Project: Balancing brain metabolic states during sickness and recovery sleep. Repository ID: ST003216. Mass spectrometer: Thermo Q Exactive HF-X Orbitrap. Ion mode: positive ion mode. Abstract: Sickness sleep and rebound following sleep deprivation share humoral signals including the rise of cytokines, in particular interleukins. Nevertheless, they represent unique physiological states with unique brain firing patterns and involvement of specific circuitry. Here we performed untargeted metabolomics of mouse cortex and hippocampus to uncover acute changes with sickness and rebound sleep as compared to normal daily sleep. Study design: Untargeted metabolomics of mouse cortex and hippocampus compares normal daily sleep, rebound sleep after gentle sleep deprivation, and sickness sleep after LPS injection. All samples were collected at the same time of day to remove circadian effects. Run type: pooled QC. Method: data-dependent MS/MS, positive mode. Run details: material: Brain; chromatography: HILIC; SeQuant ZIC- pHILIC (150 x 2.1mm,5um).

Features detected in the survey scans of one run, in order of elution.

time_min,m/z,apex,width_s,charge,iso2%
8.37,210.196,4.1e5,45,-,-
8.38,148.004,2.2e6,6,-,-
8.38,124.073,1.8e6,8,-,-
8.38,296.097,1.2e6,7,-,-
8.38,84.044,7.0e5,11,-,-
8.38,141.018,4.6e5,11,-,-
8.38,203.139,4.1e5,8,-,-
8.40,121.069,6.7e6,8,1,-
8.40,107.065,5.2e6,8,-,-
8.40,177.039,4.7e6,6,1,-
8.40,78.067,2.1e6,8,-,-
8.40,245.080,1.4e6,8,-,-
8.40,194.066,9.2e5,13,-,-
8.40,95.013,5.9e5,12,-,-
8.40,163.978,4.6e5,6,-,-
8.40,124.079,4.0e5,9,-,-
8.40,129.018,3.5e5,12,-,-
8.41,398.032,7.3e5,5,-,-
8.41,103.058,7.0e5,7,-,-
8.41,276.191,5.8e5,9,-,-
8.41,620.124,4.6e5,4,-,-
8.41,250.090,3.9e5,7,-,-
8.42,212.101,1.2e6,10,-,-
8.42,773.076,1.1e6,6,-,-
8.42,523.047,8.1e5,6,-,-
8.44,495.109,4.6e5,6,-,-
8.44,116.143,3.8e5,31,-,-
8.45,104.107,6.8e6,3,-,-
8.45,241.129,2.9e6,9,-,-
8.45,125.000,7.7e5,5,-,-
8.45,247.128,4.6e5,6,-,-
8.45,213.092,4.6e5,21,-,-
8.45,168.069,4.0e5,67,-,-
8.46,170.058,5.3e6,7,1,-
8.46,170.092,2.3e6,22,-,-
8.46,212.101,1.3e6,53,-,-
8.46,212.119,1.1e6,34,-,-
8.46,442.127,1.1e6,6,-,-
8.48,124.087,4.3e6,14,-,-
8.48,173.081,9.9e5,103,-,-
8.48,174.076,4.9e5,6,-,-
8.48,205.118,3.6e5,9,-,-
8.48,759.607,3.5e5,4,-,-
8.49,191.102,5.2e6,8,1,-
8.49,135.101,4.5e6,145,-,-
8.49,814.599,9.1e5,5,-,-
8.49,169.122,4.6e5,46,-,-
8.50,393.077,1.8e6,10,-,-
8.50,877.108,9.5e5,8,1,-
8.50,198.097,9.1e5,19,-,-
8.50,752.093,9.0e5,6,-,-
8.50,769.118,4.8e5,6,-,-
8.52,125.000,4.7e6,4,1,-
8.52,126.014,1.2e6,10,-,-
8.52,258.136,1.2e6,4,-,-
8.52,252.036,1.1e6,5,-,-
8.52,634.592,9.7e5,7,-,-
8.52,127.112,5.9e5,137,-,-
8.52,171.138,4.1e5,14,-,-
8.53,152.128,6.0e6,24,-,-
8.53,688.586,1.2e6,12,1,-
8.53,697.100,8.5e5,7,-,-
8.53,469.197,8.3e5,11,-,-
8.53,939.614,6.2e5,7,-,-
8.53,109.101,4.9e5,6,-,-
8.53,163.075,4.6e5,48,-,-
8.53,128.006,4.5e5,4,-,-
8.54,626.080,7.4e6,12,-,-
8.54,258.122,5.0e6,9,-,-
8.54,108.011,4.3e6,11,-,-
8.54,258.092,3.1e6,7,-,-
8.54,111.117,1.6e6,6,-,-
8.54,253.041,1.5e6,10,-,-
8.54,282.099,1.0e6,34,-,-
8.54,464.142,7.4e5,100,-,-
8.54,689.088,4.9e5,7,-,-
8.54,626.581,3.7e5,7,-,-
8.55,258.133,3.1e6,8,-,-
8.55,233.113,1.5e6,10,-,-
8.55,363.087,1.3e6,10,-,-
8.55,378.046,1.1e6,6,-,-
8.55,445.162,6.4e5,6,-,-
8.55,157.122,5.3e5,8,-,-
8.55,440.061,4.4e5,7,-,-
8.56,125.000,7.4e6,3,1,-
8.56,376.051,6.7e6,10,-,-
8.56,127.021,6.5e6,12,-,-
8.56,259.319,6.3e6,6,-,-
8.56,256.909,6.1e6,6,-,-
8.56,98.984,4.0e6,5,-,-
8.56,751.094,2.5e6,15,-,-
8.56,446.158,2.3e6,8,-,-
8.56,126.434,2.2e6,6,-,-
8.56,125.612,1.8e6,6,-,-
8.56,503.061,1.5e6,9,-,-
8.58,256.905,7.3e6,6,-,-
8.58,259.323,7.0e6,5,-,-
8.58,127.019,3.1e6,10,-,-
8.58,125.610,2.2e6,6,-,-
8.58,126.435,2.2e6,6,-,-
8.58,876.108,2.0e6,12,-,-
8.58,628.075,1.8e6,12,-,-
8.58,145.044,1.4e6,7,-,-
8.58,199.169,1.3e6,134,-,-
8.58,502.068,1.1e6,8,-,-
8.58,166.062,1.0e6,5,-,-
8.58,252.036,1.0e6,4,-,-
8.58,203.055,8.8e5,31,-,-
8.58,220.182,3.7e5,7,-,-
8.59,252.040,3.9e6,9,-,-
8.59,518.092,1.6e6,9,-,-
8.59,813.601,1.4e6,9,-,-
8.59,627.080,1.2e6,12,-,-
8.59,169.044,9.8e5,8,-,-
8.59,129.091,6.9e5,11,-,-
8.60,515.212,4.9e6,6,1,-
8.60,361.087,4.2e6,9,-,-
8.60,283.109,3.9e6,9,-,-
8.60,98.984,3.2e6,4,-,-
8.60,174.087,2.3e6,10,-,-
8.60,86.096,2.1e6,7,-,-
8.60,223.096,1.6e6,347,-,-
8.60,280.092,9.6e5,4,-,-
8.60,768.120,7.7e5,10,-,-
8.60,71.072,6.2e5,6,-,-
8.60,71.073,5.6e5,7,-,-
8.61,261.604,3.7e6,6,-,-
8.61,469.070,1.1e6,5,-,-
8.61,240.099,1.1e6,5,-,-
8.61,226.084,7.7e5,7,-,-
8.63,336.087,4.0e6,11,-,-
8.63,285.109,1.2e6,10,-,-
8.63,429.088,1.1e6,15,-,-
8.63,239.090,6.5e5,3,-,-
8.65,143.107,1.1e6,345,-,-
8.66,389.179,6.9e6,6,-,-
8.66,72.055,1.0e6,7,-,-
8.68,215.069,2.8e6,5,-,-
8.68,87.079,2.4e6,4,-,-
8.68,426.047,8.9e5,3,-,-
8.69,230.095,5.2e6,8,-,-
8.69,325.153,8.0e5,5,-,-
8.70,371.101,1.0e6,14,-,-
8.71,186.106,1.4e6,6,-,-
8.74,94.062,1.7e6,8,-,-
8.75,72.055,1.7e6,7,-,-
8.76,115.050,3.1e6,12,-,-
8.76,264.143,2.7e6,8,-,-
8.76,65.785,1.8e6,8,-,-
8.78,479.139,5.2e6,8,-,-
8.78,525.284,1.8e6,4,-,-
8.78,87.017,1.2e6,13,-,-
8.79,65.786,1.3e6,8,-,-
8.79,536.164,9.5e5,4,-,-
8.80,87.016,2.1e6,10,-,-
8.80,131.305,1.0e6,10,-,-
8.81,343.164,4.0e6,15,-,-
8.81,349.067,3.0e6,12,-,-
8.81,87.079,2.9e6,6,-,-
8.82,695.132,4.3e6,7,1,-
8.82,72.055,2.4e6,10,-,-
8.84,426.047,1.6e6,6,-,-
8.84,370.051,1.3e6,11,-,-
8.87,261.144,3.4e6,8,-,-
8.87,84.044,3.1e6,3,-,-
8.87,255.145,2.3e6,5,-,-
8.87,309.088,1.1e6,3,-,-
8.88,346.046,1.2e6,13,-,-
8.88,655.153,1.2e6,6,-,-
8.89,559.157,1.0e6,5,-,-
8.90,83.060,5.0e6,6,-,-
8.90,110.027,2.5e6,7,-,-
8.90,113.000,2.0e6,5,-,-
8.90,120.065,1.6e6,4,-,-
8.90,519.178,1.1e6,6,-,-
8.90,115.095,9.1e5,8,-,-
8.90,101.060,4.8e5,4,-,-
8.91,189.123,2.9e6,5,-,-
8.91,308.133,2.1e6,5,-,-
8.91,162.022,2.1e6,8,-,-
8.91,102.128,1.5e6,4,-,-
8.91,100.021,1.5e6,8,-,-
8.91,170.092,1.4e6,16,-,-
8.91,247.166,6.3e5,7,-,-
8.91,166.097,5.6e5,5,-,-
8.93,147.061,5.3e6,4,-,-
8.93,308.080,2.8e6,8,-,-
8.93,524.057,1.7e6,7,-,-
8.93,543.071,7.8e5,6,-,-
8.93,356.075,7.5e5,9,-,-
8.93,323.102,7.4e5,7,-,-
8.93,127.075,5.8e5,4,-,-
8.94,147.090,7.6e6,4,-,-
8.94,130.061,3.3e6,3,-,-
8.94,309.088,3.1e6,7,-,-
8.94,364.010,1.2e6,9,-,-
8.94,340.080,8.3e5,5,-,-
8.94,77.273,4.2e5,3,-,-
8.95,615.174,5.1e6,9,-,-
8.95,77.021,3.9e6,9,-,-
8.95,130.046,2.7e6,6,-,-
8.95,77.022,2.6e6,10,-,-
8.95,306.075,2.3e6,10,-,-
8.95,428.036,1.7e6,7,-,-
8.95,291.064,1.6e6,10,-,-
8.95,177.033,1.2e6,9,-,-
8.95,142.032,1.1e6,7,-,-
8.95,73.789,9.8e5,8,-,-
8.95,322.070,8.6e5,11,-,-
8.95,166.027,5.8e5,4,-,-
8.95,116.143,3.5e5,5,-,-
8.96,123.055,6.5e6,11,-,-
8.96,233.059,4.3e6,9,-,-
8.96,542.068,4.3e6,9,-,-
8.96,304.114,5.9e5,6,-,-
8.96,304.287,4.7e5,7,-,-
8.96,107.060,3.7e5,3,-,-
8.98,179.048,6.4e6,9,-,-
8.98,130.039,6.2e6,5,-,-
8.98,147.598,4.4e6,3,-,-
8.98,146.558,4.3e6,3,-,-
8.98,130.483,2.1e6,8,-,-
8.98,129.619,2.0e6,8,-,-
9.00,132.089,5.2e6,7,-,-
9.00,245.059,1.3e6,10,-,-
9.00,454.159,1.3e6,9,-,-
9.01,330.072,4.2e6,14,-,-
9.01,84.269,6.4e5,6,-,-
9.02,131.047,3.2e6,6,-,-
9.02,244.022,7.0e5,6,-,-
9.02,73.065,4.2e5,9,-,-
9.03,136.062,2.6e6,4,-,-
9.03,358.164,1.4e6,11,-,-
9.03,112.039,1.1e6,11,-,-
9.03,117.091,9.8e5,13,-,-
9.05,146.559,5.9e6,6,-,-
9.05,147.596,5.9e6,6,-,-
9.05,130.482,2.8e6,6,-,-
9.05,129.620,2.7e6,5,-,-
9.05,169.058,2.1e6,7,-,-
9.05,349.065,1.2e6,7,-,-
9.06,147.082,3.9e6,5,-,-
9.06,148.586,1.7e6,5,-,-
9.07,146.092,7.9e6,7,1,15
9.07,510.079,7.0e5,10,-,-
9.07,210.196,6.1e5,6,-,-
9.07,79.021,5.4e5,10,-,-
9.08,130.048,7.0e6,4,-,-
9.08,147.092,6.8e6,3,-,-
9.08,85.041,8.1e5,10,-,-
9.09,133.061,5.5e6,9,-,-
9.09,85.028,3.0e6,9,-,-
9.09,131.034,1.7e6,7,-,-
9.09,245.006,1.5e6,7,-,-
9.09,147.536,1.4e6,12,-,-
9.09,148.587,1.2e6,7,-,-
9.09,489.192,1.2e6,7,-,-
9.09,350.049,1.1e6,5,-,-
9.09,97.028,9.0e5,9,-,-
9.09,171.138,5.9e5,5,-,-
9.09,212.070,5.1e5,15,-,-
9.11,69.033,7.4e6,4,-,-
9.11,154.074,6.4e6,9,-,-
9.11,149.057,4.0e6,8,-,-
9.11,367.149,1.6e6,9,-,-
9.11,116.107,4.7e5,20,-,-
9.11,249.185,4.4e5,11,-,-
9.11,259.113,3.7e5,4,-,-
9.12,490.176,7.5e6,6,1,-
9.12,360.149,7.0e6,9,1,-
9.12,127.039,1.3e6,9,-,-
9.12,190.118,1.2e6,9,-,-
9.12,353.028,1.0e6,7,-,-
9.12,446.119,1.0e6,24,-,-
9.12,172.060,8.1e5,7,-,-
9.12,201.017,7.0e5,9,-,-
9.13,148.064,6.6e6,9,-,-
9.13,148.047,4.3e6,2,-,-
9.13,351.033,2.6e6,7,-,-
9.13,105.067,2.5e6,4,-,-
9.13,148.072,2.3e6,3,-,-
9.13,130.041,1.5e6,12,-,-
9.13,147.538,1.4e6,4,-,-
9.13,425.044,1.1e6,9,-,-
9.13,381.079,7.4e5,7,-,-
9.14,365.105,3.9e6,6,-,-
9.14,295.113,1.5e6,6,-,-
9.14,247.002,6.7e5,7,-,-
9.14,89.055,6.0e5,6,-,-
9.14,516.425,4.2e5,4,-,-
9.15,80.049,5.0e6,13,-,-
9.15,128.070,2.6e6,9,-,-
9.15,82.065,2.4e6,11,-,-
9.15,68.049,2.1e6,9,-,-
9.15,170.042,1.1e6,7,-,-
9.15,266.123,4.8e5,4,-,-
9.15,125.096,3.8e5,8,-,-
9.17,103.762,1.8e6,3,-,-
9.17,104.381,1.7e6,7,-,-
9.17,256.092,1.0e6,7,-,-
9.18,446.186,1.7e6,6,1,-
9.18,195.088,5.2e5,11,-,-
9.19,104.380,2.1e6,8,-,-
9.19,103.763,2.0e6,8,-,-
9.19,207.134,8.8e5,6,-,-
9.19,180.159,5.3e5,9,-,-
9.19,387.045,5.3e5,6,-,-
9.19,127.075,4.5e5,7,-,-
9.19,86.293,4.3e5,4,-,-
9.20,184.093,5.0e6,6,-,-
9.20,315.158,2.4e6,10,-,-
9.20,206.055,2.4e6,8,-,-
9.20,184.082,1.3e6,8,-,-
9.20,768.121,7.5e5,8,-,-
9.20,81.053,3.6e5,7,-,-
9.21,90.055,6.1e6,9,-,-
9.21,184.804,1.2e6,4,-,-
9.21,184.064,1.1e6,8,-,-
9.21,222.029,5.7e5,5,-,-
9.21,89.048,5.4e5,6,-,-
9.21,219.174,4.3e5,6,-,-
9.21,156.991,3.9e5,3,-,-
9.21,107.085,3.8e5,8,-,-
9.23,104.063,3.6e6,4,-,-
9.23,184.801,1.7e6,6,-,-
9.23,87.051,1.0e6,10,-,-
9.23,427.106,8.9e5,7,-,-
9.23,126.022,7.4e5,9,-,-
9.23,70.037,6.6e5,9,-,-
9.23,283.998,6.5e5,8,-,-
9.23,104.054,6.2e5,9,-,-
9.23,104.058,6.2e5,5,-,-
9.24,185.070,3.7e6,10,-,-
9.24,86.096,2.6e6,11,-,-
9.24,326.022,2.5e6,7,-,-
9.24,123.117,6.7e5,15,-,-
9.24,202.180,6.2e5,14,-,-
9.24,389.121,5.6e5,5,-,-
9.24,108.081,4.5e5,8,-,-
9.24,119.090,3.8e5,6,-,-
9.25,389.993,5.8e5,5,-,-
9.27,184.079,2.9e6,11,-,-
9.27,395.161,1.1e6,8,-,-
9.27,245.113,6.6e5,11,-,-
9.27,176.048,6.6e5,5,-,-
9.27,265.103,6.0e5,4,-,-
9.28,184.077,7.3e6,8,-,-
9.28,279.118,3.8e6,6,-,-
9.28,177.055,1.2e6,5,-,-
9.28,132.065,6.1e5,12,-,-
9.28,146.104,5.2e5,8,-,-
9.29,184.078,6.5e6,12,-,-
9.29,184.053,6.1e6,7,-,-
9.29,184.092,5.3e6,4,-,-
9.29,399.128,2.2e6,6,-,-
9.29,184.081,1.6e6,12,-,-
9.29,156.042,7.5e5,8,-,-
9.29,314.146,7.0e5,13,-,-
9.29,407.114,5.8e5,4,-,-
9.29,186.149,4.4e5,14,-,-
9.29,345.071,3.8e5,7,-,-
9.30,125.000,5.4e6,12,-,-
9.30,516.425,9.5e5,43,-,-
9.30,423.074,9.1e5,7,-,-
9.30,345.105,7.4e5,7,-,-
9.30,146.103,4.7e5,8,-,-
9.30,239.080,4.0e5,15,-,-
9.31,76.039,7.8e6,4,-,-
9.31,176.072,2.4e6,4,1,-
9.31,221.113,2.3e6,16,-,-
9.31,183.349,1.6e6,12,-,-
9.31,184.801,1.6e6,5,-,-
9.31,175.378,1.5e6,6,-,-
9.31,455.064,1.4e6,4,-,-
9.31,98.060,8.9e5,10,-,-
9.31,247.166,7.4e5,16,-,-
9.31,241.154,4.7e5,10,-,-
9.31,438.108,4.0e5,4,-,-
9.31,158.138,3.9e5,5,-,-
9.33,184.054,4.8e6,4,-,-
9.33,176.736,1.5e6,7,-,-
9.33,157.061,1.1e6,6,-,-
9.33,179.063,8.5e5,8,-,-
9.33,133.594,7.6e5,7,-,-
9.33,134.497,7.6e5,6,-,-
9.33,104.107,7.2e5,15,-,-
9.34,144.065,5.1e6,7,1,-
9.34,98.024,4.2e6,9,-,-
9.34,70.029,3.9e6,9,-,-
9.34,177.053,2.8e6,10,-,-
9.34,134.057,2.7e6,5,-,-
9.34,351.103,2.2e6,9,-,-
9.34,176.738,1.4e6,6,-,-
9.34,439.104,1.1e6,7,-,-
9.34,187.001,7.4e5,10,-,-
9.34,242.059,7.4e5,7,-,-
9.34,646.174,7.3e5,5,-,-
9.34,91.049,7.0e5,9,-,-
9.34,134.051,4.4e5,10,-,-
9.35,171.113,5.8e6,66,1,-
